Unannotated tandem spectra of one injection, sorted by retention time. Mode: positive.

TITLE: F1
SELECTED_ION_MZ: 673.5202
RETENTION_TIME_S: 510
picco 673.5242 int. 100
picco 671.4924 int. 26
picco 670.5237 int. 7
picco 670.4740 int. 5
picco 670.4333 int. 5
picco 654.5128 int. 6
picco 653.5053 int. 7
picco 483.4075 int. 6
picco 419.2457 int. 5
picco 417.2179 int. 5
picco 415.2131 int. 6
picco 387.2340 int. 7
picco 319.1862 int. 5
picco 299.1458 int. 5
picco 203.0943 int. 4
picco 135.0746 int. 5
picco 117.0927 int. 5
picco 95.0704 int. 5
//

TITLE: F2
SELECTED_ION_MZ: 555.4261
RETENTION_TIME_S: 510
picco 555.4216 int. 100
picco 553.4348 int. 13
picco 553.4028 int. 8
picco 552.8744 int. 4
picco 552.4594 int. 7
picco 460.3444 int. 4
picco 390.2670 int. 4
picco 385.2875 int. 4
picco 358.3196 int. 4
picco 280.2704 int. 4
picco 259.1826 int. 6
picco 218.1659 int. 4
picco 205.0872 int. 5
picco 177.1678 int. 4
picco 142.0803 int. 4
picco 123.0389 int. 4
picco 91.0528 int. 3
picco 89.0614 int. 5
//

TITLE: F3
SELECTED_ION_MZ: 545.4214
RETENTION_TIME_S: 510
picco 545.4174 int. 100
picco 543.3889 int. 13
picco 483.2165 int. 4
picco 477.3417 int. 3
picco 431.2419 int. 5
picco 419.2798 int. 3
picco 371.2341 int. 4
picco 351.2265 int. 3
picco 349.1846 int. 3
picco 348.2272 int. 4
picco 315.1591 int. 3
picco 311.2900 int. 5
picco 244.1651 int. 3
picco 215.1490 int. 3
picco 127.0375 int. 3
picco 121.0798 int. 3
picco 108.0841 int. 3
picco 98.9847 int. 3
//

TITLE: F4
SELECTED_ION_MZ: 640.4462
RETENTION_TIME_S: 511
picco 640.4441 int. 100
picco 638.8297 int. 5
picco 638.4911 int. 3
picco 638.4245 int. 3
picco 637.5120 int. 8
picco 637.4550 int. 11
picco 483.2921 int. 3
picco 429.2954 int. 4
picco 395.2295 int. 3
picco 278.1957 int. 3
picco 243.1779 int. 3
picco 231.1983 int. 3
picco 221.1411 int. 3
picco 214.1382 int. 3
picco 207.0961 int. 3
picco 147.1187 int. 3
picco 103.0384 int. 3
picco 89.0619 int. 3
//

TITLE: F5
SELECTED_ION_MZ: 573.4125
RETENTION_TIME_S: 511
picco 573.4102 int. 100
picco 571.4561 int. 58
picco 571.4238 int. 28
picco 571.3578 int. 7
picco 570.4319 int. 13
picco 339.3592 int. 6
picco 319.1951 int. 12
picco 318.1815 int. 25
picco 317.2412 int. 6
picco 317.1700 int. 55
picco 273.2636 int. 6
picco 255.2457 int. 7
picco 240.1888 int. 6
picco 234.1923 int. 7
picco 173.1519 int. 7
picco 159.1136 int. 9
picco 139.0764 int. 7
picco 137.1062 int. 6
//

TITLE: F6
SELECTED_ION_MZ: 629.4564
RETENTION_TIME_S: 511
picco 627.4612 int. 91
picco 627.3164 int. 27
picco 626.4234 int. 22
picco 543.3915 int. 21
picco 469.3684 int. 23
picco 359.2592 int. 24
picco 255.1543 int. 29
picco 234.1741 int. 21
picco 233.1742 int. 23
picco 214.1547 int. 100
picco 201.0711 int. 20
picco 173.1531 int. 42
picco 159.1404 int. 25
picco 133.0842 int. 28
picco 117.0910 int. 57
picco 115.1167 int. 40
picco 87.0455 int. 32
picco 85.0992 int. 23
//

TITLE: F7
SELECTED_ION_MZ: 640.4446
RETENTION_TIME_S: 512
picco 640.4462 int. 100
picco 638.7501 int. 2
picco 638.5125 int. 2
picco 638.4594 int. 3
picco 638.4315 int. 3
picco 637.4350 int. 3
picco 637.3010 int. 2
picco 631.9673 int. 1
picco 477.3558 int. 1
picco 455.3889 int. 1
picco 369.2643 int. 3
picco 313.2746 int. 2
picco 283.2646 int. 2
picco 243.1737 int. 2
picco 214.1560 int. 4
picco 117.0914 int. 3
picco 115.1103 int. 3
picco 81.0328 int. 2
//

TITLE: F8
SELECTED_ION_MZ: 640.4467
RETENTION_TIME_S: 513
picco 640.4455 int. 100
picco 638.5523 int. 2
picco 638.4648 int. 3
picco 638.4055 int. 2
picco 637.9769 int. 3
picco 637.4586 int. 3
picco 622.4387 int. 1
picco 272.1955 int. 2
picco 243.1750 int. 2
picco 214.1548 int. 2
picco 195.1016 int. 1
picco 175.1356 int. 1
picco 173.1515 int. 2
picco 147.1150 int. 1
picco 117.0904 int. 1
picco 115.1112 int. 3
picco 99.0819 int. 1
picco 81.0300 int. 1
//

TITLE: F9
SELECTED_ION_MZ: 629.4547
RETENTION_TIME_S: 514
picco 627.4598 int. 13
picco 561.3982 int. 11
picco 545.3640 int. 10
picco 429.2768 int. 15
picco 371.2384 int. 19
picco 347.2732 int. 10
picco 329.2330 int. 10
picco 272.6986 int. 11
picco 272.1944 int. 12
picco 243.1758 int. 41
picco 231.1954 int. 20
picco 214.1540 int. 100
picco 185.1345 int. 49
picco 173.1529 int. 87
picco 117.0891 int. 21
picco 115.1125 int. 81
picco 101.0917 int. 10
picco 81.0313 int. 43
//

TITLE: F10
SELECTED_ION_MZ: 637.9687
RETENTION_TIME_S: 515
picco 637.9772 int. 63
picco 635.4634 int. 64
picco 634.4444 int. 100
picco 629.9594 int. 22
picco 621.4236 int. 20
picco 330.2358 int. 21
picco 272.1926 int. 25
picco 243.1761 int. 64
picco 231.1965 int. 24
picco 215.1536 int. 32
picco 214.1560 int. 46
picco 211.1484 int. 21
picco 211.0944 int. 22
picco 173.1542 int. 62
picco 157.1030 int. 21
picco 139.1130 int. 19
picco 117.0935 int. 47
picco 115.1115 int. 52
//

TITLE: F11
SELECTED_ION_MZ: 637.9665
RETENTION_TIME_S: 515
picco 637.9671 int. 100
picco 636.4238 int. 23
picco 635.4595 int. 44
picco 634.4452 int. 47
picco 629.9632 int. 12
picco 629.4532 int. 18
picco 621.4326 int. 14
picco 301.2175 int. 34
picco 272.1984 int. 19
picco 243.1752 int. 42
picco 221.1419 int. 13
picco 214.1563 int. 47
picco 185.1331 int. 24
picco 175.1374 int. 13
picco 173.1527 int. 30
picco 137.1135 int. 11
picco 115.1140 int. 37
picco 81.0352 int. 11
//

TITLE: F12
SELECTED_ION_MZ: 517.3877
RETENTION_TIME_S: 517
picco 517.3842 int. 100
picco 515.4500 int. 12
picco 515.4199 int. 17
picco 515.3656 int. 26
picco 502.3011 int. 8
picco 501.4623 int. 6
picco 394.7911 int. 7
picco 386.9052 int. 7
picco 253.1016 int. 6
picco 234.1078 int. 23
picco 233.1148 int. 28
picco 219.1779 int. 8
picco 209.1163 int. 6
picco 202.0939 int. 7
picco 196.1240 int. 10
picco 181.0666 int. 6
picco 180.1024 int. 7
picco 177.1159 int. 7
//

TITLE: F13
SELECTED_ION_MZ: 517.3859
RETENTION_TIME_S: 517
picco 515.4423 int. 35
picco 515.3992 int. 33
picco 515.3570 int. 61
picco 514.2958 int. 11
picco 403.2423 int. 13
picco 365.1866 int. 39
picco 329.2340 int. 16
picco 293.1443 int. 15
picco 291.2181 int. 12
picco 273.0080 int. 12
picco 261.1493 int. 17
picco 236.0017 int. 12
picco 235.1318 int. 22
picco 234.1150 int. 13
picco 233.1129 int. 100
picco 218.1184 int. 11
picco 216.0984 int. 16
picco 191.0322 int. 17
//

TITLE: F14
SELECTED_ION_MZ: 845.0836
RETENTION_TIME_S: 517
picco 845.0874 int. 100
picco 843.5475 int. 20
picco 842.6083 int. 11
picco 842.1961 int. 6
picco 842.0861 int. 7
picco 841.5740 int. 37
picco 738.5225 int. 5
picco 737.5109 int. 6
picco 641.9338 int. 7
picco 585.3406 int. 6
picco 429.2824 int. 5
picco 425.3241 int. 6
picco 389.2223 int. 5
picco 233.1768 int. 7
picco 175.1370 int. 6
picco 117.0894 int. 8
picco 115.0730 int. 8
picco 108.0896 int. 5
//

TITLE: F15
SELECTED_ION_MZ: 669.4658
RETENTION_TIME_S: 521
picco 669.4686 int. 100
picco 667.5037 int. 18
picco 666.9446 int. 6
picco 666.4480 int. 4
picco 651.4864 int. 4
picco 640.4432 int. 3
picco 582.4265 int. 5
picco 514.8591 int. 3
picco 419.2585 int. 5
picco 333.1557 int. 4
picco 307.1519 int. 3
picco 228.0853 int. 3
picco 204.1595 int. 4
picco 198.1368 int. 4
picco 185.1347 int. 5
picco 125.1036 int. 3
picco 117.0899 int. 4
picco 108.0925 int. 4
//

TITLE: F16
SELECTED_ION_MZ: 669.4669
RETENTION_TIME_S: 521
picco 669.4648 int. 100
picco 667.5054 int. 11
picco 667.3961 int. 3
picco 666.9863 int. 6
picco 666.9294 int. 2
picco 666.4485 int. 7
picco 666.0479 int. 2
picco 411.3640 int. 2
picco 362.9892 int. 2
picco 332.9733 int. 2
picco 254.1691 int. 2
picco 215.1467 int. 2
picco 214.1514 int. 3
picco 175.1303 int. 2
picco 173.1499 int. 1
picco 159.1388 int. 2
picco 115.1119 int. 5
picco 89.0580 int. 2
//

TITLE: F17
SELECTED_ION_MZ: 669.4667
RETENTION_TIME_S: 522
picco 669.4665 int. 100
picco 667.4974 int. 10
picco 667.3275 int. 1
picco 667.2045 int. 1
picco 666.9832 int. 3
picco 666.7137 int. 1
picco 666.4470 int. 2
picco 665.5003 int. 1
picco 658.4876 int. 1
picco 371.2460 int. 2
picco 272.1972 int. 2
picco 243.1745 int. 2
picco 214.1573 int. 2
picco 173.1529 int. 1
picco 137.0609 int. 1
picco 119.0873 int. 1
picco 117.0883 int. 2
picco 115.1148 int. 2
//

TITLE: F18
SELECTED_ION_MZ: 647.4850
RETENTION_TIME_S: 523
picco 647.4780 int. 64
picco 645.4665 int. 43
picco 645.4165 int. 16
picco 644.4897 int. 25
picco 644.4185 int. 18
picco 446.2513 int. 11
picco 391.2312 int. 13
picco 389.2308 int. 13
picco 349.2583 int. 20
picco 291.2167 int. 21
picco 233.1744 int. 21
picco 175.1366 int. 29
picco 173.1528 int. 40
picco 117.0912 int. 98
picco 115.1126 int. 100
picco 115.0747 int. 22
picco 101.0977 int. 18
picco 87.0882 int. 16
//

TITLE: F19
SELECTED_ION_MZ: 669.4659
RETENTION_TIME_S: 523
picco 669.4657 int. 100
picco 667.7901 int. 1
picco 667.4967 int. 6
picco 666.9844 int. 3
picco 666.7114 int. 1
picco 659.4593 int. 1
picco 585.0672 int. 1
picco 301.2198 int. 1
picco 282.2154 int. 1
picco 272.1866 int. 1
picco 243.1777 int. 2
picco 215.1407 int. 1
picco 214.1555 int. 2
picco 185.1329 int. 1
picco 173.1493 int. 1
picco 117.0922 int. 1
picco 115.1119 int. 3
picco 99.0836 int. 1
//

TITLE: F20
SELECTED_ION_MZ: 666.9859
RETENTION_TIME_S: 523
picco 666.9810 int. 100
picco 665.4575 int. 70
picco 665.4141 int. 56
picco 664.4650 int. 30
picco 663.4899 int. 37
picco 659.4701 int. 29
picco 646.5334 int. 34
picco 645.5297 int. 33
picco 636.0775 int. 32
picco 313.1964 int. 40
picco 285.8687 int. 35
picco 243.1760 int. 60
picco 199.1756 int. 29
picco 195.1161 int. 29
picco 185.1350 int. 58
picco 174.1563 int. 33
picco 117.0856 int. 39
picco 115.1110 int. 29
//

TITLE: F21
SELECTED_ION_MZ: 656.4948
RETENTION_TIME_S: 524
picco 654.4659 int. 20
picco 653.4316 int. 32
picco 653.3973 int. 22
picco 445.3242 int. 18
picco 301.2195 int. 25
picco 289.2309 int. 23
picco 272.7015 int. 20
picco 272.1949 int. 33
picco 243.1785 int. 59
picco 233.1687 int. 18
picco 231.1985 int. 35
picco 214.1532 int. 75
picco 185.1335 int. 59
picco 173.1547 int. 89
picco 117.0920 int. 41
picco 115.1119 int. 100
picco 101.0929 int. 18
picco 81.0313 int. 36
//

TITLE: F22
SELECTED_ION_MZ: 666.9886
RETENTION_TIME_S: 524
picco 666.9879 int. 100
picco 665.4386 int. 60
picco 664.4308 int. 29
picco 663.4600 int. 29
picco 588.7158 int. 22
picco 479.4393 int. 21
picco 421.2488 int. 19
picco 389.2396 int. 22
picco 369.2600 int. 29
picco 356.1684 int. 20
picco 243.1702 int. 50
picco 215.1532 int. 19
picco 214.1504 int. 27
picco 185.1387 int. 29
picco 173.1562 int. 57
picco 117.0918 int. 26
picco 115.1129 int. 41
picco 115.0682 int. 22
//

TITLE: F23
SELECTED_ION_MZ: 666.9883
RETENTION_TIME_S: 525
picco 666.9897 int. 100
picco 665.4523 int. 15
picco 664.4650 int. 11
picco 663.4500 int. 10
picco 371.2436 int. 8
picco 330.7433 int. 14
picco 272.6984 int. 10
picco 272.2000 int. 16
picco 243.1770 int. 27
picco 233.1765 int. 8
picco 231.1969 int. 10
picco 214.1572 int. 16
picco 199.1747 int. 8
picco 185.1349 int. 19
picco 175.1330 int. 13
picco 173.1540 int. 13
picco 117.0895 int. 9
picco 115.1125 int. 20
//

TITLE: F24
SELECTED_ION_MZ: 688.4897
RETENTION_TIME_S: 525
picco 686.5416 int. 38
picco 686.4661 int. 100
picco 685.5474 int. 80
picco 685.5234 int. 81
picco 685.4930 int. 69
picco 685.4346 int. 53
picco 661.4468 int. 41
picco 647.4798 int. 42
picco 645.3506 int. 45
picco 487.3244 int. 36
picco 430.1078 int. 35
picco 243.1769 int. 56
picco 239.2166 int. 47
picco 217.1572 int. 36
picco 176.1337 int. 38
picco 115.1122 int. 93
picco 102.1006 int. 38
picco 101.0967 int. 41
//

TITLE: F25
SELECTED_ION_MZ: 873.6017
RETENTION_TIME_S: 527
picco 873.5996 int. 100
picco 872.0762 int. 7
picco 871.6220 int. 11
picco 871.1042 int. 5
picco 870.6118 int. 7
picco 783.5425 int. 5
picco 731.3989 int. 5
picco 574.3910 int. 5
picco 495.3074 int. 7
picco 455.3027 int. 5
picco 448.3209 int. 5
picco 302.2035 int. 5
picco 299.2079 int. 6
picco 295.0943 int. 4
picco 285.8493 int. 7
picco 265.1921 int. 4
picco 175.1337 int. 9
picco 161.1161 int. 7
//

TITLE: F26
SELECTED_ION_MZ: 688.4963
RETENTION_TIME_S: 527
picco 686.4899 int. 42
picco 685.6040 int. 40
picco 685.5125 int. 99
picco 685.4434 int. 67
picco 628.7367 int. 34
picco 517.0131 int. 37
picco 442.3460 int. 33
picco 402.2499 int. 35
picco 349.1839 int. 50
picco 301.2208 int. 76
picco 243.1779 int. 85
picco 231.1935 int. 44
picco 208.9119 int. 40
picco 185.1327 int. 65
picco 173.1535 int. 100
picco 109.0923 int. 35
picco 87.0763 int. 32
picco 81.0306 int. 32
//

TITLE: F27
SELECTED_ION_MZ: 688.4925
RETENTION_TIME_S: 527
picco 686.5267 int. 54
picco 686.4614 int. 74
picco 685.5146 int. 75
picco 685.4178 int. 32
picco 677.4410 int. 32
picco 658.5095 int. 32
picco 513.0031 int. 28
picco 389.2652 int. 27
picco 272.1953 int. 30
picco 243.1753 int. 46
picco 233.1792 int. 31
picco 231.1956 int. 30
picco 214.1514 int. 34
picco 185.1360 int. 63
picco 173.1533 int. 100
picco 115.1099 int. 70
picco 101.0953 int. 26
picco 81.0301 int. 63
//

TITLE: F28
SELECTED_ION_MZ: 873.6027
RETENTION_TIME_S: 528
picco 873.6064 int. 100
picco 871.6259 int. 16
picco 871.5637 int. 7
picco 871.1180 int. 6
picco 870.6252 int. 7
picco 870.5893 int. 7
picco 869.6432 int. 6
picco 869.5974 int. 5
picco 869.3584 int. 6
picco 868.9595 int. 7
picco 817.8889 int. 11
picco 709.2446 int. 5
picco 709.0023 int. 6
picco 640.4288 int. 5
picco 362.9458 int. 5
picco 349.1806 int. 6
picco 322.2249 int. 7
picco 117.0912 int. 8
//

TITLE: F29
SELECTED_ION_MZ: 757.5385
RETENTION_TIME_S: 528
picco 757.5416 int. 100
picco 755.5585 int. 9
picco 755.4487 int. 3
picco 754.5988 int. 3
picco 753.5516 int. 6
picco 694.4980 int. 3
picco 670.9812 int. 7
picco 670.4651 int. 13
picco 669.9726 int. 21
picco 669.4655 int. 11
picco 592.4859 int. 3
picco 438.3184 int. 6
picco 261.1437 int. 4
picco 253.1831 int. 3
picco 221.1458 int. 4
picco 201.1261 int. 3
picco 117.0908 int. 4
picco 99.0763 int. 6
//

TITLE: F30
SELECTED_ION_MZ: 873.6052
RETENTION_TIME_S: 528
picco 873.6010 int. 100
picco 871.6854 int. 9
picco 871.6298 int. 18
picco 871.5525 int. 8
picco 870.5916 int. 7
picco 869.5860 int. 11
picco 817.8914 int. 5
picco 619.4407 int. 7
picco 619.2977 int. 6
picco 581.4911 int. 5
picco 563.3707 int. 7
picco 474.3164 int. 7
picco 472.9667 int. 5
picco 389.7711 int. 5
picco 251.1902 int. 5
picco 231.1426 int. 7
picco 217.1114 int. 7
picco 166.1319 int. 7
//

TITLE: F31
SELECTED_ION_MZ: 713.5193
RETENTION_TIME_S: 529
picco 713.5253 int. 100
picco 711.5172 int. 17
picco 710.5483 int. 9
picco 710.4852 int. 9
picco 626.4334 int. 6
picco 549.4374 int. 7
picco 513.3235 int. 7
picco 436.3273 int. 6
picco 384.2753 int. 6
picco 249.1566 int. 6
picco 225.1435 int. 6
picco 217.1614 int. 6
picco 187.1521 int. 8
picco 177.0003 int. 5
picco 173.1566 int. 5
picco 172.1201 int. 11
picco 171.0281 int. 6
picco 101.0781 int. 5
//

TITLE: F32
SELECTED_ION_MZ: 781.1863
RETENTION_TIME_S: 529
picco 781.1838 int. 100
picco 779.5388 int. 23
picco 778.5652 int. 7
picco 777.5475 int. 11
picco 502.3277 int. 8
picco 447.2818 int. 6
picco 447.1172 int. 6
picco 371.1034 int. 22
picco 359.0295 int. 8
picco 355.0756 int. 7
picco 301.0534 int. 12
picco 299.0598 int. 12
picco 269.9977 int. 6
picco 254.1977 int. 7
picco 226.0449 int. 10
picco 191.1018 int. 7
picco 176.1442 int. 7
picco 149.0470 int. 6
//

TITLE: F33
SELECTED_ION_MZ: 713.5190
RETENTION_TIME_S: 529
picco 713.5256 int. 100
picco 711.5398 int. 9
picco 711.4867 int. 10
picco 710.5385 int. 9
picco 710.4859 int. 6
picco 683.1895 int. 6
picco 676.5797 int. 7
picco 670.0005 int. 7
picco 435.2227 int. 6
picco 411.3523 int. 6
picco 339.2610 int. 7
picco 296.2756 int. 7
picco 243.1586 int. 6
picco 217.1584 int. 6
picco 186.1240 int. 6
picco 175.1419 int. 6
picco 117.0883 int. 9
picco 108.0851 int. 7
//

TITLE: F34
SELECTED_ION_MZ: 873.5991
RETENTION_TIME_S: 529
picco 873.5997 int. 100
picco 872.0796 int. 6
picco 871.6700 int. 5
picco 871.6128 int. 11
picco 871.5627 int. 9
picco 871.2282 int. 5
picco 871.1320 int. 5
picco 870.6715 int. 4
picco 870.5926 int. 5
picco 870.1066 int. 5
picco 869.4034 int. 4
picco 864.8096 int. 5
picco 511.2616 int. 4
picco 291.8714 int. 5
picco 245.1416 int. 4
picco 174.1154 int. 4
picco 128.0636 int. 4
picco 123.0402 int. 7
//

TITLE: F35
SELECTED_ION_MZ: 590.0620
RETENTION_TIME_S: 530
picco 590.0645 int. 66
picco 588.5556 int. 45
picco 588.4395 int. 14
picco 587.5494 int. 100
picco 587.4239 int. 9
picco 587.3575 int. 10
picco 419.1122 int. 9
picco 413.3713 int. 8
picco 411.3688 int. 28
picco 409.7725 int. 9
picco 358.2758 int. 8
picco 310.3271 int. 8
picco 299.3195 int. 9
picco 244.1729 int. 8
picco 204.1507 int. 9
picco 139.0879 int. 9
picco 137.1030 int. 10
picco 81.0430 int. 12
//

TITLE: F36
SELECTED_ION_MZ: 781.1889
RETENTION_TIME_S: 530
picco 781.1858 int. 100
picco 779.5350 int. 13
picco 778.5476 int. 12
picco 777.5538 int. 27
picco 447.1186 int. 14
picco 446.1447 int. 8
picco 431.0718 int. 8
picco 373.0986 int. 9
picco 359.0278 int. 12
picco 355.0697 int. 8
picco 339.2655 int. 8
picco 299.0628 int. 13
picco 297.0829 int. 7
picco 281.0558 int. 8
picco 268.9808 int. 7
picco 225.0475 int. 7
picco 224.1698 int. 7
picco 153.0914 int. 7
//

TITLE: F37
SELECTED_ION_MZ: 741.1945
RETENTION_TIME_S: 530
picco 739.5618 int. 21
picco 739.5225 int. 30
picco 504.1122 int. 32
picco 503.1039 int. 44
picco 429.0799 int. 29
picco 416.0390 int. 36
picco 361.0339 int. 20
picco 359.0302 int. 100
picco 356.0757 int. 35
picco 355.0682 int. 22
picco 300.0652 int. 32
picco 299.0597 int. 100
picco 267.0037 int. 18
picco 262.2542 int. 27
picco 239.0937 int. 28
picco 233.2274 int. 18
picco 167.0556 int. 25
picco 149.0447 int. 29
//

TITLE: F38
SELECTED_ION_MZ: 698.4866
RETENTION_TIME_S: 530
picco 698.4897 int. 100
picco 696.5233 int. 13
picco 696.4752 int. 12
picco 696.0013 int. 17
picco 695.5013 int. 30
picco 695.4384 int. 9
picco 635.5963 int. 9
picco 545.3265 int. 9
picco 459.7906 int. 10
picco 445.2658 int. 12
picco 439.7835 int. 9
picco 385.2867 int. 12
picco 361.2367 int. 13
picco 311.2237 int. 9
picco 303.1951 int. 9
picco 247.0932 int. 8
picco 214.1565 int. 9
picco 117.0921 int. 10
//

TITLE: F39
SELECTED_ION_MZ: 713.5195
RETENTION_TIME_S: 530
picco 713.5165 int. 100
picco 711.5236 int. 22
picco 711.3847 int. 8
picco 710.5381 int. 10
picco 710.5023 int. 8
picco 653.7598 int. 8
picco 612.4102 int. 6
picco 584.3556 int. 6
picco 513.3450 int. 7
picco 379.1831 int. 5
picco 291.1854 int. 6
picco 290.1820 int. 5
picco 286.0506 int. 7
picco 281.1848 int. 5
picco 273.1906 int. 6
picco 234.1204 int. 8
picco 137.1102 int. 7
picco 129.9896 int. 7
//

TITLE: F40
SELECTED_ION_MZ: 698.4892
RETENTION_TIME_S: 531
picco 698.4866 int. 100
picco 696.4997 int. 7
picco 696.0054 int. 8
picco 695.5232 int. 9
picco 695.1622 int. 5
picco 691.5154 int. 5
picco 679.4620 int. 3
picco 569.8395 int. 4
picco 565.3750 int. 4
picco 359.2525 int. 3
picco 336.1950 int. 3
picco 301.2409 int. 3
picco 272.8339 int. 3
picco 243.8204 int. 4
picco 214.1516 int. 3
picco 115.1121 int. 7
picco 108.0886 int. 4
picco 86.0570 int. 3
//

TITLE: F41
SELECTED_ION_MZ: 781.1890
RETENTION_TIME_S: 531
picco 781.1897 int. 100
picco 779.5400 int. 11
picco 778.5405 int. 9
picco 777.5457 int. 22
picco 698.4875 int. 16
picco 622.9558 int. 9
picco 555.3785 int. 11
picco 521.1296 int. 11
picco 503.1069 int. 11
picco 461.3071 int. 10
picco 356.0581 int. 10
picco 355.0616 int. 14
picco 299.0600 int. 13
picco 287.0040 int. 9
picco 285.0152 int. 8
picco 220.2167 int. 11
picco 177.1647 int. 7
picco 99.0763 int. 9
//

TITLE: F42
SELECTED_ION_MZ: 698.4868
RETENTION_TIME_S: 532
picco 698.4874 int. 100
picco 696.5168 int. 3
picco 696.4602 int. 3
picco 696.0005 int. 1
picco 695.5013 int. 2
picco 688.5079 int. 2
picco 668.8743 int. 1
picco 460.3385 int. 2
picco 406.9396 int. 1
picco 395.2439 int. 1
picco 352.7387 int. 2
picco 331.8701 int. 2
picco 265.1344 int. 1
picco 214.1521 int. 2
picco 173.1543 int. 4
picco 158.1267 int. 2
picco 117.0895 int. 2
picco 101.0749 int. 1
//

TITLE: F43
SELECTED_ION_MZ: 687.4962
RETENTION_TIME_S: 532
picco 687.5043 int. 16
picco 685.5292 int. 32
picco 685.4221 int. 15
picco 429.2737 int. 19
picco 301.2177 int. 37
picco 272.1983 int. 20
picco 243.1733 int. 23
picco 233.1733 int. 23
picco 231.1940 int. 30
picco 214.1581 int. 100
picco 185.1381 int. 40
picco 175.2130 int. 14
picco 175.1381 int. 24
picco 173.1534 int. 43
picco 117.0902 int. 25
picco 115.1104 int. 34
picco 101.0968 int. 31
picco 81.0319 int. 57
//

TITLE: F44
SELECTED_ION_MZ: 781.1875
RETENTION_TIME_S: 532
picco 781.1910 int. 100
picco 779.5349 int. 17
picco 778.9944 int. 9
picco 778.5592 int. 10
picco 777.5463 int. 20
picco 699.4999 int. 17
picco 698.9903 int. 31
picco 698.4899 int. 15
picco 474.6562 int. 11
picco 381.7472 int. 10
picco 371.1042 int. 11
picco 370.9904 int. 9
picco 357.0629 int. 9
picco 356.0694 int. 14
picco 299.0632 int. 12
picco 285.0184 int. 12
picco 175.1408 int. 10
picco 117.0888 int. 11
//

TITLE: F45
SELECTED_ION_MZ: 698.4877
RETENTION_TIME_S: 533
picco 698.4866 int. 100
picco 696.9631 int. 1
picco 696.5150 int. 6
picco 696.0074 int. 3
picco 695.5330 int. 2
picco 695.4564 int. 2
picco 539.3767 int. 1
picco 460.3879 int. 1
picco 383.2717 int. 1
picco 373.2542 int. 2
picco 311.2058 int. 1
picco 272.1973 int. 1
picco 251.1593 int. 1
picco 232.1989 int. 1
picco 230.1614 int. 1
picco 185.1372 int. 1
picco 135.0538 int. 1
picco 115.1113 int. 2
//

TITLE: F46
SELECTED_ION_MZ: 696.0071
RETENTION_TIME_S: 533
picco 696.0126 int. 100
picco 694.4740 int. 38
picco 693.4940 int. 58
picco 692.4486 int. 27
picco 676.9578 int. 33
picco 655.4484 int. 45
picco 617.4648 int. 25
picco 525.3577 int. 26
picco 389.2525 int. 27
picco 371.2387 int. 29
picco 273.2031 int. 27
picco 247.8289 int. 25
picco 233.1774 int. 40
picco 190.9038 int. 24
picco 185.1354 int. 25
picco 173.1535 int. 33
picco 117.0928 int. 50
picco 115.1126 int. 31
//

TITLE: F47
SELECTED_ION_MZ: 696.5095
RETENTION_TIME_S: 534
picco 696.5195 int. 100
picco 694.4944 int. 45
picco 693.9863 int. 48
picco 693.5502 int. 57
picco 693.4067 int. 43
picco 621.4265 int. 57
picco 561.3732 int. 56
picco 519.3297 int. 52
picco 447.3197 int. 48
picco 377.2457 int. 41
picco 329.2310 int. 42
picco 323.0954 int. 51
picco 272.1996 int. 48
picco 271.1744 int. 43
picco 243.1734 int. 52
picco 233.1697 int. 47
picco 117.0906 int. 58
picco 81.0323 int. 70
//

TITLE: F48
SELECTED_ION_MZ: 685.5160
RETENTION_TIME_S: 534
picco 685.5238 int. 20
picco 485.3402 int. 12
picco 429.2767 int. 14
picco 371.2376 int. 12
picco 330.2401 int. 13
picco 301.2217 int. 20
picco 272.7030 int. 15
picco 272.1994 int. 41
picco 243.1762 int. 80
picco 233.1768 int. 17
picco 231.1949 int. 28
picco 214.1567 int. 100
picco 185.1344 int. 58
picco 175.1352 int. 17
picco 173.1525 int. 95
picco 117.0918 int. 15
picco 115.1107 int. 61
picco 81.0303 int. 28
//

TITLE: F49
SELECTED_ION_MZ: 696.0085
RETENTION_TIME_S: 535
picco 696.0074 int. 100
picco 694.4716 int. 30
picco 693.5172 int. 23
picco 676.2391 int. 18
picco 427.2962 int. 28
picco 301.2200 int. 28
picco 284.8191 int. 18
picco 277.1226 int. 18
picco 272.1985 int. 36
picco 243.1761 int. 42
picco 231.2000 int. 17
picco 214.1536 int. 31
picco 191.9005 int. 28
picco 185.1355 int. 26
picco 173.1568 int. 43
picco 137.0983 int. 20
picco 117.0919 int. 35
picco 115.1105 int. 43
//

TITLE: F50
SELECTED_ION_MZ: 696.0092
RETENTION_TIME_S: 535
picco 696.0100 int. 100
picco 693.4785 int. 44
picco 692.9704 int. 17
picco 692.4340 int. 17
picco 690.8931 int. 19
picco 687.9963 int. 25
picco 631.7049 int. 19
picco 487.3217 int. 17
picco 432.7777 int. 16
picco 389.2566 int. 20
picco 272.1962 int. 37
picco 255.1519 int. 20
picco 243.1735 int. 43
picco 214.1566 int. 56
picco 190.9009 int. 33
picco 173.1573 int. 44
picco 117.0891 int. 19
picco 115.1111 int. 41
//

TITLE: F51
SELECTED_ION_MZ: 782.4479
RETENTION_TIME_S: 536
picco 780.7824 int. 10
picco 778.5284 int. 12
picco 754.5641 int. 9
picco 739.5438 int. 10
picco 701.0008 int. 10
picco 700.4913 int. 11
picco 699.9891 int. 17
picco 699.4837 int. 32
picco 698.9915 int. 100
picco 698.4873 int. 87
picco 439.2992 int. 12
picco 429.2783 int. 12
picco 395.2510 int. 10
picco 379.2577 int. 9
picco 305.1771 int. 10
picco 284.2135 int. 8
picco 273.1770 int. 11
picco 225.1069 int. 8
//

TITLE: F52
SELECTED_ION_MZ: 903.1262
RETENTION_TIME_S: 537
picco 903.1274 int. 100
picco 901.6080 int. 37
picco 901.1198 int. 13
picco 900.6463 int. 17
picco 900.6071 int. 12
picco 900.3130 int. 13
picco 900.1440 int. 17
picco 900.0615 int. 8
picco 899.6633 int. 9
picco 899.6102 int. 8
picco 899.4709 int. 9
picco 567.9088 int. 8
picco 497.2249 int. 8
picco 399.2843 int. 8
picco 324.2238 int. 9
picco 307.1107 int. 8
picco 233.1813 int. 9
picco 155.1431 int. 9
//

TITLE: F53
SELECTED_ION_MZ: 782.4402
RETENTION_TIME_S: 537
picco 780.5594 int. 12
picco 780.5198 int. 14
picco 779.5284 int. 13
picco 778.9258 int. 6
picco 778.5113 int. 10
picco 699.9852 int. 14
picco 699.4958 int. 37
picco 698.9882 int. 57
picco 698.4893 int. 100
picco 642.4367 int. 6
picco 614.2469 int. 7
picco 331.2260 int. 7
picco 273.1887 int. 6
picco 259.1756 int. 7
picco 239.2310 int. 6
picco 175.1345 int. 9
picco 117.0919 int. 17
picco 83.0863 int. 7
//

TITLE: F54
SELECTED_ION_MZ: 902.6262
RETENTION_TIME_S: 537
picco 902.6290 int. 100
picco 900.6237 int. 18
picco 899.8391 int. 6
picco 899.6995 int. 6
picco 899.6095 int. 9
picco 898.6049 int. 8
picco 898.3534 int. 6
picco 898.0811 int. 6
picco 895.3232 int. 8
picco 744.4882 int. 8
picco 621.4371 int. 10
picco 389.2769 int. 8
picco 384.7466 int. 7
picco 258.1624 int. 8
picco 214.1184 int. 6
picco 206.1426 int. 6
picco 190.9049 int. 7
picco 149.1311 int. 8
//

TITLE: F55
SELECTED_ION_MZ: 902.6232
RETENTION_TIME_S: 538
picco 902.6301 int. 100
picco 900.6636 int. 6
picco 900.6277 int. 6
picco 900.1505 int. 6
picco 899.6491 int. 12
picco 899.1190 int. 11
picco 866.5029 int. 6
picco 637.4791 int. 6
picco 559.3950 int. 5
picco 479.3521 int. 6
picco 420.3876 int. 5
picco 386.2935 int. 8
picco 345.2067 int. 5
picco 295.1037 int. 6
picco 175.1327 int. 10
picco 174.0783 int. 6
picco 99.0808 int. 6
picco 89.0616 int. 7
//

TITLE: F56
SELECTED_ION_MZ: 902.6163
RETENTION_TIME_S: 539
picco 902.6257 int. 100
picco 900.2239 int. 5
picco 899.7347 int. 6
picco 899.6211 int. 17
picco 847.5625 int. 5
picco 735.0048 int. 5
picco 733.5516 int. 5
picco 720.4084 int. 5
picco 694.4284 int. 5
picco 485.8371 int. 5
picco 470.1644 int. 5
picco 374.9879 int. 6
picco 307.1486 int. 5
picco 281.1262 int. 6
picco 227.1277 int. 7
picco 226.1693 int. 7
picco 146.1056 int. 5
picco 117.0919 int. 5
//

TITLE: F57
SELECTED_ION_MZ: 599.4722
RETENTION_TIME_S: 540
picco 596.4257 int. 8
picco 413.3724 int. 12
picco 412.3663 int. 41
picco 411.3617 int. 100
picco 408.2545 int. 8
picco 397.2199 int. 7
picco 381.2655 int. 5
picco 318.1972 int. 5
picco 317.1802 int. 8
picco 302.2101 int. 5
picco 293.2172 int. 6
picco 269.1931 int. 5
picco 247.8313 int. 10
picco 241.8205 int. 5
picco 234.1002 int. 6
picco 186.1235 int. 5
picco 147.0889 int. 5
picco 108.0847 int. 5
//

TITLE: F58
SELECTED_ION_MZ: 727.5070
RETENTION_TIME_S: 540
picco 727.5107 int. 100
picco 726.0018 int. 7
picco 725.5195 int. 14
picco 725.4155 int. 5
picco 725.2468 int. 7
picco 725.0212 int. 13
picco 724.5714 int. 5
picco 723.4999 int. 5
picco 721.3148 int. 5
picco 719.3525 int. 5
picco 709.5776 int. 8
picco 699.4950 int. 5
picco 698.4813 int. 9
picco 685.4200 int. 7
picco 677.3184 int. 5
picco 673.4483 int. 6
picco 175.1315 int. 7
picco 117.0852 int. 5
//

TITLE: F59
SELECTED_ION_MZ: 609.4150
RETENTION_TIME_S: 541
picco 609.4103 int. 100
picco 607.4498 int. 13
picco 607.4094 int. 13
picco 606.5015 int. 15
picco 588.5269 int. 13
picco 475.3186 int. 9
picco 445.3092 int. 10
picco 397.3700 int. 11
picco 329.2290 int. 15
picco 325.0288 int. 15
picco 259.2304 int. 10
picco 243.0991 int. 11
picco 237.1207 int. 10
picco 233.1709 int. 11
picco 223.0660 int. 13
picco 173.1181 int. 11
picco 165.0787 int. 10
picco 148.1220 int. 9
//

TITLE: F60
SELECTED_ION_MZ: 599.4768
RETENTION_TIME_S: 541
picco 597.9190 int. 4
picco 447.2911 int. 4
picco 413.3916 int. 5
picco 412.3634 int. 19
picco 411.9170 int. 4
picco 411.3632 int. 100
picco 408.2550 int. 5
picco 380.2520 int. 4
picco 318.1773 int. 5
picco 317.1714 int. 11
picco 303.2442 int. 5
picco 280.2661 int. 4
picco 247.8436 int. 6
picco 205.1980 int. 4
picco 173.1527 int. 4
picco 151.0989 int. 4
picco 135.1134 int. 4
picco 117.0859 int. 5
//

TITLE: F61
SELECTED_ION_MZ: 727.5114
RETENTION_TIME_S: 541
picco 727.5082 int. 100
picco 725.7955 int. 2
picco 725.5369 int. 9
picco 725.4802 int. 4
picco 725.0356 int. 9
picco 723.4912 int. 2
picco 698.4969 int. 3
picco 493.2618 int. 3
picco 469.2700 int. 3
picco 423.3572 int. 2
picco 359.3123 int. 3
picco 337.1829 int. 3
picco 301.7251 int. 2
picco 237.1002 int. 3
picco 233.1830 int. 3
picco 224.1334 int. 3
picco 176.1357 int. 2
picco 173.1548 int. 2
//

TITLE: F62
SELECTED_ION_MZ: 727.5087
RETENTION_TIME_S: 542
picco 727.5087 int. 100
picco 725.9230 int. 2
picco 725.5433 int. 7
picco 725.1475 int. 2
picco 725.0799 int. 2
picco 725.0258 int. 7
picco 724.7918 int. 1
picco 724.4729 int. 2
picco 688.4941 int. 1
picco 647.4058 int. 1
picco 601.9102 int. 1
picco 570.3658 int. 1
picco 506.3301 int. 1
picco 406.8764 int. 2
picco 215.1510 int. 1
picco 214.1609 int. 3
picco 195.1490 int. 1
picco 175.1321 int. 1
//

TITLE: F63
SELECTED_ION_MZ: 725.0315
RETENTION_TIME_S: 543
picco 725.0226 int. 62
picco 723.4969 int. 100
picco 722.5563 int. 62
picco 722.4585 int. 53
picco 722.1627 int. 52
picco 721.9659 int. 51
picco 721.4893 int. 90
picco 698.2672 int. 52
picco 686.4377 int. 56
picco 685.4349 int. 51
picco 463.3379 int. 48
picco 435.2645 int. 51
picco 327.2250 int. 45
picco 272.1958 int. 52
picco 259.8507 int. 51
picco 236.1587 int. 46
picco 171.0953 int. 45
picco 115.1157 int. 52
//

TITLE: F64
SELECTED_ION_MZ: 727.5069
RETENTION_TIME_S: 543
picco 727.5071 int. 100
picco 725.5345 int. 5
picco 725.4604 int. 1
picco 725.0264 int. 4
picco 724.5701 int. 2
picco 723.9951 int. 2
picco 685.4483 int. 1
picco 684.8730 int. 1
picco 563.3782 int. 1
picco 301.2160 int. 2
picco 255.1608 int. 1
picco 233.1693 int. 1
picco 231.1523 int. 1
picco 214.1503 int. 1
picco 190.9045 int. 1
picco 185.1346 int. 1
picco 173.1570 int. 2
picco 115.1124 int. 2
//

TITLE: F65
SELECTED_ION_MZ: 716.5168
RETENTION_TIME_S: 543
picco 544.3882 int. 10
picco 543.3796 int. 11
picco 487.3158 int. 12
picco 429.2814 int. 11
picco 369.2612 int. 12
picco 301.2238 int. 16
picco 298.7374 int. 11
picco 272.7020 int. 13
picco 272.1998 int. 33
picco 243.1745 int. 49
picco 231.1968 int. 21
picco 214.1555 int. 90
picco 185.1351 int. 40
picco 174.1621 int. 18
picco 173.1542 int. 100
picco 117.0907 int. 33
picco 115.1110 int. 43
picco 81.0326 int. 33
//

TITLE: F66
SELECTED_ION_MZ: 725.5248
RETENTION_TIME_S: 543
picco 725.5283 int. 100
picco 723.8998 int. 20
picco 723.6042 int. 20
picco 723.4861 int. 53
picco 722.7931 int. 22
picco 722.5204 int. 33
picco 721.8234 int. 26
picco 721.4877 int. 29
picco 719.1049 int. 20
picco 655.6179 int. 20
picco 573.1006 int. 20
picco 383.2183 int. 23
picco 301.2192 int. 36
picco 240.0851 int. 27
picco 231.1968 int. 21
picco 217.1049 int. 29
picco 175.1278 int. 26
picco 173.1526 int. 57
//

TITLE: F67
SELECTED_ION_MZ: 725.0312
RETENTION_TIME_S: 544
picco 725.0260 int. 100
picco 723.5037 int. 59
picco 723.4332 int. 38
picco 722.5348 int. 49
picco 722.4715 int. 35
picco 722.1536 int. 35
picco 721.8080 int. 54
picco 721.5223 int. 80
picco 717.0172 int. 46
picco 685.4356 int. 40
picco 680.4520 int. 43
picco 495.3038 int. 49
picco 447.3467 int. 36
picco 371.2406 int. 41
picco 272.1932 int. 53
picco 249.1994 int. 36
picco 243.1771 int. 35
picco 115.1073 int. 46
//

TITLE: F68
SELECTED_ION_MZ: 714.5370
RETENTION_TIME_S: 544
picco 712.5767 int. 10
picco 711.4443 int. 10
picco 485.3233 int. 10
picco 427.3057 int. 24
picco 371.2425 int. 13
picco 330.2468 int. 15
picco 301.2233 int. 23
picco 291.2156 int. 10
picco 272.1999 int. 38
picco 243.1770 int. 41
picco 233.1755 int. 17
picco 231.1922 int. 11
picco 214.1560 int. 100
picco 185.1326 int. 31
picco 173.1527 int. 77
picco 117.0919 int. 14
picco 115.1135 int. 38
picco 81.0313 int. 27
//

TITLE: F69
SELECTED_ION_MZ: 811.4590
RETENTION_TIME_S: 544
picco 809.6820 int. 10
picco 809.5430 int. 12
picco 809.4778 int. 11
picco 808.0781 int. 10
picco 767.7648 int. 11
picco 755.8490 int. 10
picco 751.1813 int. 10
picco 751.0259 int. 11
picco 729.0259 int. 17
picco 728.5030 int. 43
picco 728.0121 int. 63
picco 727.5124 int. 100
picco 724.5569 int. 10
picco 562.0560 int. 10
picco 518.3393 int. 14
picco 363.9157 int. 17
picco 260.1614 int. 11
picco 175.1294 int. 10
//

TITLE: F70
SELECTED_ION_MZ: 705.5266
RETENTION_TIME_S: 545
picco 703.4944 int. 21
picco 702.9980 int. 8
picco 702.5454 int. 8
picco 702.4938 int. 9
picco 407.2967 int. 9
picco 349.2496 int. 8
picco 291.2156 int. 18
picco 233.1772 int. 49
picco 176.1317 int. 8
picco 175.1321 int. 49
picco 174.1573 int. 12
picco 174.1183 int. 7
picco 173.1542 int. 100
picco 118.0959 int. 10
picco 117.0909 int. 69
picco 115.1125 int. 63
picco 115.0775 int. 13
picco 101.0976 int. 20
//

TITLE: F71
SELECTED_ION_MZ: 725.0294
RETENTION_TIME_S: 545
picco 725.0272 int. 100
picco 723.4913 int. 36
picco 721.9597 int. 15
picco 721.8292 int. 25
picco 721.4761 int. 28
picco 721.3049 int. 16
picco 720.4917 int. 20
picco 718.7601 int. 15
picco 717.5168 int. 15
picco 679.4651 int. 16
picco 673.4450 int. 14
picco 663.4705 int. 16
picco 547.7648 int. 18
picco 301.2211 int. 23
picco 272.2125 int. 16
picco 222.0835 int. 14
picco 215.1802 int. 14
picco 185.1442 int. 17
//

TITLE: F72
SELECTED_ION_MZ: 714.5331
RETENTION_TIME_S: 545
picco 485.3430 int. 11
picco 371.2387 int. 15
picco 330.2342 int. 21
picco 301.2199 int. 29
picco 289.2387 int. 10
picco 272.1971 int. 34
picco 243.1755 int. 72
picco 233.1809 int. 12
picco 231.1946 int. 34
picco 214.1549 int. 94
picco 185.1344 int. 51
picco 175.1345 int. 9
picco 174.1578 int. 10
picco 173.1539 int. 100
picco 117.0905 int. 18
picco 116.1142 int. 9
picco 115.1113 int. 59
picco 81.0302 int. 17
//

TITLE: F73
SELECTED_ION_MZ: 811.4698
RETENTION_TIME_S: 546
picco 809.5850 int. 15
picco 809.0635 int. 10
picco 807.5569 int. 13
picco 783.5171 int. 10
picco 728.5060 int. 30
picco 728.0085 int. 69
picco 727.5065 int. 100
picco 726.9813 int. 10
picco 726.6984 int. 13
picco 522.8857 int. 10
picco 518.3423 int. 10
picco 467.8043 int. 10
picco 431.2823 int. 15
picco 325.2169 int. 11
picco 313.8531 int. 10
picco 301.2091 int. 11
picco 186.1223 int. 10
picco 133.0843 int. 12
//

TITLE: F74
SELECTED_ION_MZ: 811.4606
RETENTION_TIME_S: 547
picco 809.6378 int. 8
picco 808.5540 int. 8
picco 768.2902 int. 8
picco 756.4865 int. 8
picco 729.0072 int. 24
picco 728.5159 int. 50
picco 728.0150 int. 100
picco 727.5090 int. 85
picco 677.4338 int. 9
picco 641.4383 int. 16
picco 640.4473 int. 9
picco 634.9296 int. 9
picco 518.3774 int. 8
picco 331.1350 int. 9
picco 326.8676 int. 10
picco 325.2222 int. 8
picco 313.2189 int. 8
picco 282.8441 int. 9
//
